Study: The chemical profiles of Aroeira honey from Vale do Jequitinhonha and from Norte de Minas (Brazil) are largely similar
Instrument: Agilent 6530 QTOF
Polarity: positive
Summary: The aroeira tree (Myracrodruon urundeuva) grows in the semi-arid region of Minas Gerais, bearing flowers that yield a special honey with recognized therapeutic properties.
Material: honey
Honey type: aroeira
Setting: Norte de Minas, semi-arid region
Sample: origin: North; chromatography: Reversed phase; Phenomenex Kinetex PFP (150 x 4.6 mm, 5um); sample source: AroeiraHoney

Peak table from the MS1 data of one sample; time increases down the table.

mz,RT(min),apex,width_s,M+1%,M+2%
308.145,10.06,1.1e3,7,-,-
129.055,10.06,1.0e3,4,-,-
393.108,10.07,1.6e3,3,-,-
123.118,10.07,1.5e3,4,-,-
211.094,10.08,1.2e3,8,-,-
499.142,10.08,1.1e3,7,-,-
179.070,10.08,3.0e3,4,-,-
255.111,10.08,2.5e3,4,-,-
155.033,10.08,2.0e3,3,-,-
127.039,10.08,1.5e3,6,-,-
217.073,10.08,1.1e3,4,-,-
151.077,10.08,1.1e3,8,-,-
209.115,10.09,4.3e3,4,17,-
255.108,10.09,2.2e3,5,-,-
119.049,10.09,1.4e3,5,-,-
441.807,10.09,1.3e3,3,-,-
151.112,10.10,2.0e3,4,-,-
201.124,10.10,1.5e3,8,-,-
259.152,10.10,1.4e3,9,-,-
109.070,10.10,1.1e3,4,-,-
367.131,10.11,2.6e3,8,-,-
150.091,10.11,2.6e3,5,-,-
367.076,10.11,2.0e3,6,-,-
343.131,10.11,1.6e3,5,-,-
351.163,10.11,1.2e3,3,-,-
388.132,10.11,1.1e3,11,-,-
185.072,10.11,1.0e3,3,-,-
261.053,10.11,9.7e2,4,-,-
194.082,10.12,4.0e3,5,-,-
136.077,10.12,2.3e3,4,-,-
162.092,10.12,2.1e3,7,-,-
176.071,10.12,1.8e3,4,-,-
233.079,10.12,1.2e3,14,-,-
169.120,10.12,1.0e3,5,-,-
169.076,10.12,1.0e3,6,-,-
383.099,10.13,4.1e3,5,25,-
206.082,10.13,2.8e3,4,-,-
132.044,10.13,2.8e3,11,-,-
423.087,10.13,2.6e3,3,34,-
133.065,10.13,2.3e3,5,-,-
254.117,10.13,2.0e3,5,-,-
377.086,10.13,1.7e3,3,-,-
315.151,10.13,1.5e3,5,-,-
329.169,10.13,1.5e3,6,-,-
231.077,10.13,1.4e3,6,-,-
195.090,10.13,1.3e3,4,-,-
341.269,10.13,1.2e3,16,-,-
311.113,10.13,2.5e3,7,-,-
148.076,10.13,1.9e3,6,-,-
362.196,10.13,1.3e3,3,-,-
365.105,10.13,1.0e3,15,-,-
111.091,10.13,9.8e2,9,-,-
300.124,10.14,2.6e3,5,-,-
148.075,10.14,1.9e3,5,-,-
149.057,10.14,1.7e3,17,-,-
103.054,10.14,1.3e3,6,-,-
232.029,10.14,1.2e3,5,-,-
189.044,10.14,9.6e2,6,-,-
459.282,10.15,2.4e3,4,-,-
476.307,10.15,2.1e3,4,-,-
314.129,10.16,2.9e3,4,-,-
223.066,10.16,1.1e3,4,-,-
439.184,10.16,9.5e2,5,-,-
333.186,10.17,2.1e3,13,-,-
425.172,10.17,1.4e3,6,-,-
289.124,10.17,1.0e3,8,-,-
273.180,10.17,1.0e3,7,-,-
107.050,10.17,9.9e2,23,-,-
233.135,10.17,9.8e2,6,-,-
180.103,10.18,1.8e3,5,-,-
201.124,10.18,1.3e3,8,-,-
262.109,10.18,1.2e3,14,-,-
211.089,10.18,1.1e3,11,-,-
194.079,10.18,1.0e3,5,-,-
283.110,10.19,1.6e3,6,-,-
261.126,10.19,1.4e3,14,-,-
331.135,10.19,1.3e3,5,-,-
309.121,10.19,1.1e3,6,-,-
227.110,10.19,3.0e3,8,-,-
109.066,10.19,1.8e3,15,-,-
211.028,10.19,1.5e3,4,-,-
167.060,10.19,1.5e3,5,-,-
200.107,10.19,1.2e3,4,-,-
449.790,10.19,1.0e3,20,-,-
455.182,10.20,3.1e3,5,35,-
335.102,10.20,2.7e3,24,-,-
134.060,10.20,2.1e3,6,-,-
414.165,10.20,1.5e3,3,-,-
303.144,10.20,1.4e3,14,-,-
159.009,10.20,1.2e3,5,-,-
195.058,10.20,1.1e3,4,-,-
171.093,10.20,9.6e2,5,-,-
306.207,10.21,2.3e3,3,-,-
136.110,10.21,1.2e3,4,-,-
259.152,10.21,1.2e3,7,-,-
123.098,10.22,2.4e3,5,-,-
213.072,10.22,1.1e3,4,-,-
347.082,10.23,2.5e3,5,-,-
209.153,10.23,1.9e3,4,-,-
495.240,10.23,1.7e3,4,27,-
249.148,10.23,1.7e3,3,-,-
317.152,10.23,1.1e3,4,-,-
127.074,10.24,1.5e3,15,-,-
273.183,10.24,1.2e3,18,-,-
179.069,10.24,1.4e3,10,-,-
136.115,10.24,1.3e3,9,-,-
109.071,10.24,1.1e3,4,-,-
152.903,10.24,1.0e3,30,-,-
152.983,10.24,1.0e3,22,-,-
245.079,10.25,1.2e3,5,-,-
181.084,10.25,1.2e3,5,-,-
347.168,10.25,1.0e3,9,-,-
123.096,10.26,2.2e3,9,-,-
241.099,10.26,1.5e3,7,-,-
110.071,10.26,1.2e3,6,-,-
361.111,10.26,1.2e3,5,-,-
105.033,10.26,1.1e3,4,-,-
153.127,10.26,1.1e3,5,-,-
137.964,10.26,1.1e3,14,-,-
141.124,10.26,9.7e2,4,-,-
420.156,10.27,3.9e3,4,36,-
273.100,10.27,1.6e3,5,-,-
134.891,10.27,1.2e3,4,-,-
232.135,10.28,2.3e3,6,-,-
269.129,10.28,2.1e3,4,-,-
353.300,10.28,1.5e3,4,-,-
323.139,10.28,1.3e3,5,-,-
109.077,10.28,1.2e3,4,-,-
153.131,10.28,1.1e3,5,-,-
247.095,10.28,1.1e3,3,-,-
135.117,10.29,2.6e3,4,-,-
351.136,10.29,1.1e3,4,-,-
159.067,10.29,3.1e3,5,-,-
161.133,10.29,2.0e3,4,-,-
105.070,10.29,1.9e3,5,-,-
111.043,10.29,1.4e3,9,-,-
306.113,10.29,1.0e3,4,-,-
189.127,10.30,3.3e3,4,21,-
147.117,10.30,2.0e3,4,-,-
297.097,10.30,1.3e3,5,-,-
179.141,10.30,1.2e3,7,-,-
273.129,10.30,1.2e3,11,-,-
109.064,10.30,9.7e2,4,-,-
439.187,10.31,3.4e3,5,25,-
119.086,10.31,3.2e3,4,-,-
165.128,10.31,2.7e3,3,-,-
338.093,10.31,1.5e3,5,-,-
124.083,10.31,1.4e3,6,-,-
133.930,10.31,1.3e3,4,-,-
179.144,10.31,1.3e3,4,-,-
133.101,10.31,1.3e3,6,-,-
160.075,10.31,1.3e3,8,-,-
110.069,10.31,1.2e3,4,-,-
349.101,10.32,2.5e3,28,-,-
357.114,10.33,1.5e3,6,-,-
262.108,10.33,1.1e3,4,-,-
186.147,10.33,1.0e3,6,-,-
310.121,10.33,9.6e2,7,-,-
288.124,10.34,4.3e3,5,30,-
135.044,10.34,3.6e3,10,-,-
270.113,10.34,2.2e3,4,-,-
308.112,10.34,1.7e3,20,-,-
258.113,10.34,1.7e3,5,-,-
416.247,10.34,1.1e3,6,-,-
382.150,10.34,9.9e2,5,-,-
141.959,10.35,1.2e3,12,-,-
367.129,10.35,2.7e3,4,-,-
317.119,10.35,1.5e3,14,-,-
378.093,10.35,1.4e3,4,-,-
353.304,10.35,1.3e3,3,-,-
116.931,10.36,1.5e3,14,-,-
265.025,10.36,1.4e3,15,-,-
110.072,10.36,1.1e3,3,-,-
259.111,10.36,1.1e3,4,-,-
195.092,10.37,3.8e3,5,-,-
127.037,10.37,1.1e3,7,-,-
144.104,10.37,1.0e3,5,-,-
435.183,10.37,1.0e3,5,-,-
343.169,10.37,1.0e3,4,-,-
135.079,10.37,9.8e2,8,-,-
216.977,10.38,1.2e3,3,-,-
273.095,10.38,1.1e3,5,-,-
361.140,10.38,1.1e3,3,-,-
283.107,10.40,2.8e3,5,-,-
124.040,10.40,1.2e3,5,-,-
265.021,10.40,1.1e3,6,-,-
137.097,10.40,1.6e3,7,-,-
261.122,10.40,1.6e3,3,-,-
150.128,10.40,1.2e3,5,-,-
209.112,10.40,9.9e2,4,-,-
309.100,10.41,1.5e3,8,-,-
341.266,10.41,1.2e3,8,-,-
325.119,10.41,1.1e3,5,-,-
128.143,10.41,1.0e3,23,-,-
165.093,10.41,1.0e3,6,-,-
339.138,10.41,9.8e2,3,-,-
120.082,10.42,3.9e3,5,-,-
119.086,10.42,2.3e3,5,-,-
315.152,10.42,2.1e3,6,-,-
301.188,10.42,1.5e3,4,-,-
